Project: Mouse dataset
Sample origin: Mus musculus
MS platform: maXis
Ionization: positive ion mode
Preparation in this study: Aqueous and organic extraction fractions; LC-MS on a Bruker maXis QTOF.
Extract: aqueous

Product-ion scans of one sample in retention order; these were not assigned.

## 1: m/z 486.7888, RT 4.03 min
# DOMINANT (>50%)
130.0845	140.0698	147.1125	157.1322	185.1268	187.1073	201.0855	246.1796	314.1702
# INTERMEDIATE (10-50%)
129.1013

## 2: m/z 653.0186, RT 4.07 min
# DOMINANT (>50%)
129.1025	143.1154	175.1187	187.1081	244.1648	323.1504	465.2111	493.1984	568.3413	584.3423

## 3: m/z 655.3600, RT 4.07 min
# DOMINANT (>50%)
143.1179	153.1019	171.1114	200.1350	227.1020	228.1316	229.1038	244.1641	568.3528	584.3394

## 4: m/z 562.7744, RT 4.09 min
# DOMINANT (>50%)
129.1008	300.0838
# INTERMEDIATE (10-50%)
110.0699	136.0735	183.1481	185.0540	186.1221	228.1337	318.0927	462.2724

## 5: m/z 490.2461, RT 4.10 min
# DOMINANT (>50%)
120.0795	129.1009
# INTERMEDIATE (10-50%)
102.0514	110.0720	140.0683	147.1124	171.1119	194.0928	212.0985	234.1209

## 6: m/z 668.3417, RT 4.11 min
# DOMINANT (>50%)
622.0289
# INTERMEDIATE (10-50%)
120.0787	129.1017	145.0583	201.1210	213.0888	216.0966	261.1950	341.2085	623.0253

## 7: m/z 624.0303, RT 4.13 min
# DOMINANT (>50%)
622.0282
# INTERMEDIATE (10-50%)
540.0054
# MINOR (<10%)
477.9873	558.0156

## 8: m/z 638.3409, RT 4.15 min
# DOMINANT (>50%)
130.0846	147.1122	155.0810	173.1272	201.1213	260.1964	337.1841
# INTERMEDIATE (10-50%)
154.0956	172.1061	233.1481

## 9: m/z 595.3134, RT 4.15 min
# DOMINANT (>50%)
201.1227
# INTERMEDIATE (10-50%)
131.0832	155.0798	156.1020	183.1506	229.1159	251.1519	336.1418	399.2113	419.2242

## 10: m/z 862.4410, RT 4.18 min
# DOMINANT (>50%)
862.4429
# INTERMEDIATE (10-50%)
287.1439
# MINOR (<10%)
129.0962	175.1203	176.1259	240.1283	261.1643	412.1635	672.3541	752.3458

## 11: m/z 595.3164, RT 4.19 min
# DOMINANT (>50%)
173.1296	201.1215
# INTERMEDIATE (10-50%)
110.0695	171.1123	175.1190	296.1939	314.2058	346.1680	359.1754	584.2931

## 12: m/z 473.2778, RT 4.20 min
# DOMINANT (>50%)
120.0789	143.1177
# INTERMEDIATE (10-50%)
157.0972	171.1136	175.1186	185.0905	215.1129	314.6926	331.2092	444.2899

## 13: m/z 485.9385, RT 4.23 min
# DOMINANT (>50%)
136.0754	173.1284	201.1222	249.1477	254.1238	266.1724	271.1752	294.1678
# INTERMEDIATE (10-50%)
175.1189	401.2863

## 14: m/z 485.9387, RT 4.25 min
# DOMINANT (>50%)
136.0750	173.1276	201.1241	213.0875	249.1456	266.1710	277.1406	294.1678
# INTERMEDIATE (10-50%)
157.1071	369.6688

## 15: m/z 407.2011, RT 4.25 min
# DOMINANT (>50%)
120.0798
# INTERMEDIATE (10-50%)
103.0526	129.1012	147.1105	155.0808	177.1061	191.0841	207.1175	294.1820	302.1397

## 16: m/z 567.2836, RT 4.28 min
# DOMINANT (>50%)
136.0752
# INTERMEDIATE (10-50%)
129.1012	157.1311	175.1196	207.1225	235.1166	265.1202	293.1160	340.1938	437.2472

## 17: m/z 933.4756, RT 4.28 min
# DOMINANT (>50%)
933.4785
# MINOR (<10%)
104.0497	175.1187	187.1051	302.1480	358.1796	394.1385	474.2301	484.2336	685.7774

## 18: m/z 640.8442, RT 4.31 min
# DOMINANT (>50%)
207.1119
# INTERMEDIATE (10-50%)
120.0798	129.1003	162.0907	235.1059	244.1289	244.1639	364.1494	561.2999	640.8409

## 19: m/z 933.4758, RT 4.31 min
# DOMINANT (>50%)
933.4761
# INTERMEDIATE (10-50%)
129.1049	242.1507
# MINOR (<10%)
158.0863	159.1017	197.0515	295.9294	484.2180	930.3510	930.4877

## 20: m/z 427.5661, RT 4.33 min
# DOMINANT (>50%)
120.0800	207.1118
# INTERMEDIATE (10-50%)
129.1018	144.0786	147.1120	162.0901	215.1389	226.1178	244.1287	244.1651

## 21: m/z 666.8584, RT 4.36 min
# DOMINANT (>50%)
185.1636	213.1574	622.0284
# INTERMEDIATE (10-50%)
129.1005	136.0750	171.1160	185.0946	314.1302	504.2409	504.7471

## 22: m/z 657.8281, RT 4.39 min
# DOMINANT (>50%)
201.1216
# INTERMEDIATE (10-50%)
136.0750	173.0904	183.1521	189.0876	199.1054	213.1572	229.1179	345.2199	555.3583

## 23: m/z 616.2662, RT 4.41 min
# DOMINANT (>50%)
120.0797	155.0812	199.1798	302.1465	423.2357
# INTERMEDIATE (10-50%)
127.0867	175.1188	227.1742	276.1665	303.1564

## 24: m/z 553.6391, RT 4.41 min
# DOMINANT (>50%)
129.1017	187.1403	217.1373
# INTERMEDIATE (10-50%)
104.0519	120.0770	155.0779	172.1190	215.1437	244.1291	302.1469

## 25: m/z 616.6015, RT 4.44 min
# DOMINANT (>50%)
155.0810	199.1766	215.1405	302.1515
# INTERMEDIATE (10-50%)
120.0798	156.0824	171.1123	201.0879	231.0468	423.2311

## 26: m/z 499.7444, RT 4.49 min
# DOMINANT (>50%)
201.1234
# INTERMEDIATE (10-50%)
120.0817	129.0989	136.0737	147.1116	185.0947	217.0814	249.1568	278.1493	380.1491

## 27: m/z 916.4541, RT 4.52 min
# DOMINANT (>50%)
916.4500
# INTERMEDIATE (10-50%)
120.0797	136.0740	173.1290	260.1947	301.1322	598.3104	763.4233	816.8890	914.9503

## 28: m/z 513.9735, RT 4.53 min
# DOMINANT (>50%)
110.0705	187.1082	201.1239	213.0873
# INTERMEDIATE (10-50%)
129.1021	159.0930	215.1014	229.1193	427.1802	443.2117

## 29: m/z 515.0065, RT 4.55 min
# DOMINANT (>50%)
110.0712	187.1089	201.1221
# INTERMEDIATE (10-50%)
129.1020	169.0978	173.1241	185.0901	195.0863	213.0853	215.1023

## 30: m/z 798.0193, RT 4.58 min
# DOMINANT (>50%)
120.0789
# INTERMEDIATE (10-50%)
129.1036	136.0737	147.1123	171.1127	186.1245	201.1240	240.1339	273.1496	284.1881

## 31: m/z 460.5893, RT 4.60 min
# DOMINANT (>50%)
120.0798	129.1020	207.1118
# INTERMEDIATE (10-50%)
208.1153	215.1379	226.1187	226.1521	235.1061	244.1272	244.1652

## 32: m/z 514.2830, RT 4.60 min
# DOMINANT (>50%)
143.0798	173.1269	201.1221	213.0889	301.1847	441.1945
# INTERMEDIATE (10-50%)
110.0689	129.1002	229.1185	343.1623

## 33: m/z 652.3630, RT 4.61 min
# DOMINANT (>50%)
185.1639	213.1589
# INTERMEDIATE (10-50%)
175.1178	199.1078	227.1016	288.2018	340.1872	495.7627	496.2643	546.2821

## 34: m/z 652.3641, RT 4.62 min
# DOMINANT (>50%)
185.1640	213.1590
# INTERMEDIATE (10-50%)
175.1183	199.1078	227.1025	288.2019	488.2805	495.7627	496.2655	546.2851

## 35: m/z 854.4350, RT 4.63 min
# DOMINANT (>50%)
171.1490	199.1433
# INTERMEDIATE (10-50%)
129.1011	171.1113	201.0851	201.1118	219.1296	270.1828	399.2207	512.2255

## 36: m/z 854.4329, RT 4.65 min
# DOMINANT (>50%)
171.1510	199.1410
# INTERMEDIATE (10-50%)
120.0813	129.1013	136.0745	226.1164	270.1770	283.1464	447.2383	834.9204

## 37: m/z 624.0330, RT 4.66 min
# DOMINANT (>50%)
622.0292
# INTERMEDIATE (10-50%)
540.0046
# MINOR (<10%)
393.9707	477.9886	558.0154

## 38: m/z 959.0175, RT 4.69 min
# DOMINANT (>50%)
244.1639
# INTERMEDIATE (10-50%)
136.0767	245.1627	336.1185	462.1641	547.2407	565.2584	575.2364	707.2886	959.0245

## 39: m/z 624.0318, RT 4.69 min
# DOMINANT (>50%)
622.0290
# INTERMEDIATE (10-50%)
540.0049
# MINOR (<10%)
475.9919	477.9868	558.0161

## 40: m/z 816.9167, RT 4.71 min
# DOMINANT (>50%)
244.1647	470.2578
# INTERMEDIATE (10-50%)
198.0860	245.1630	303.1120	336.1123	404.1627	471.2578	499.2271	517.2403

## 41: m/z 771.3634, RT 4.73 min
# DOMINANT (>50%)
155.0814	199.1794	658.2760	658.7807	659.2774
# INTERMEDIATE (10-50%)
120.0797	302.1517	423.2307	433.1959	652.3027

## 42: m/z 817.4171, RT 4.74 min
# DOMINANT (>50%)
136.0741	244.1625	470.2600
# INTERMEDIATE (10-50%)
188.1046	215.1394	228.1331	342.1750	404.1542	458.2260	698.4531

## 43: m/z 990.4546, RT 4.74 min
# DOMINANT (>50%)
990.4539
# INTERMEDIATE (10-50%)
129.1028	186.1229	248.1207	261.1202	273.1520	274.1200	275.1130	402.1838	825.3781

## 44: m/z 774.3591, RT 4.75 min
# DOMINANT (>50%)
136.0755	155.0801	302.1514	658.2828	658.7829	659.2801
# INTERMEDIATE (10-50%)
120.0807	199.1785	326.1746	423.2409

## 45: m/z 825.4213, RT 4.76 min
# DOMINANT (>50%)
171.1473	199.1431
# INTERMEDIATE (10-50%)
129.1013	172.1512	173.0943	201.0885	212.1028	270.1821	300.1539	399.2204

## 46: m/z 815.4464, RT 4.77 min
# DOMINANT (>50%)
244.1614	336.1177	470.2613
# INTERMEDIATE (10-50%)
120.0789	136.0706	173.1301	315.1664	389.2463	569.3284	699.4540

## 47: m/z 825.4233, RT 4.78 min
# DOMINANT (>50%)
171.1487	199.1425
# INTERMEDIATE (10-50%)
120.0815	129.1007	136.0734	200.1450	201.0862	270.1811	300.1552	825.4181

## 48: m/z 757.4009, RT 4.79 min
# DOMINANT (>50%)
346.1054
# INTERMEDIATE (10-50%)
136.0733	174.0582	201.1209	215.1369	289.0850	326.1912	347.1065	431.1968	459.1913

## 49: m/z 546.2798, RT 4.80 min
# DOMINANT (>50%)
120.0797	129.0997	130.0662	136.0740	159.0916
# INTERMEDIATE (10-50%)
132.0796	173.1267	237.1212	241.1329	258.1642

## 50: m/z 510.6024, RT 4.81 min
# DOMINANT (>50%)
120.0807	129.1022	136.0741	171.1464
# INTERMEDIATE (10-50%)
175.1181	185.0525	226.1198	251.1012	279.0976	305.1612

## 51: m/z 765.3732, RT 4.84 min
# DOMINANT (>50%)
213.0846	215.1389	243.1314	326.1724	439.1803
# INTERMEDIATE (10-50%)
136.0731	185.0868	227.1027	300.1532	435.2208

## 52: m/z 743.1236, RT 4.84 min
# DOMINANT (>50%)
136.0746	187.1056	201.1230	628.3427
# INTERMEDIATE (10-50%)
173.1286	175.1188	314.6779	531.2971	532.2806	629.3373

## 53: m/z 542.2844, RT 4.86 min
# DOMINANT (>50%)
120.0773	136.0745	147.1117	201.1224	278.1508
# INTERMEDIATE (10-50%)
129.1023	130.0863	175.1165	183.1098	229.1173

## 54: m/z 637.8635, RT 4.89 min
# DOMINANT (>50%)
199.1793	227.1746
# INTERMEDIATE (10-50%)
136.0754	171.1500	175.1180	213.1586	228.1798	256.1427	326.2433	344.1808

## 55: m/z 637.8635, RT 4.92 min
# DOMINANT (>50%)
199.1784	227.1745	326.2408
# INTERMEDIATE (10-50%)
136.0760	171.1477	175.1184	213.1574	256.1423	327.2387	344.1796

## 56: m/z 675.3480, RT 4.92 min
# DOMINANT (>50%)
120.0783	129.1009	169.1328	187.1404	197.1276	263.1046	312.1552
# INTERMEDIATE (10-50%)
136.0730	201.1238	218.1520

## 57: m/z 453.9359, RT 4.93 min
# DOMINANT (>50%)
120.0796	129.1002
# INTERMEDIATE (10-50%)
143.1165	158.0947	171.1097	175.1185	233.1644	341.2351	351.2182	408.7351

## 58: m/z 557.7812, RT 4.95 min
# DOMINANT (>50%)
110.0718	120.0810	201.0850	201.1213
# INTERMEDIATE (10-50%)
136.0767	217.0788	217.1334	230.1163	245.0782	257.1369

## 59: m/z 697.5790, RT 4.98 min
# DOMINANT (>50%)
120.0812	129.1008	136.0770	159.0924	185.0902	213.0849	215.1416	227.1024	326.1683	540.2809

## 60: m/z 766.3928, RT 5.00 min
# DOMINANT (>50%)
129.1014	173.0890	201.0869	228.1327	357.1740
# INTERMEDIATE (10-50%)
298.1380	300.1556	456.2445	502.2334	538.7736
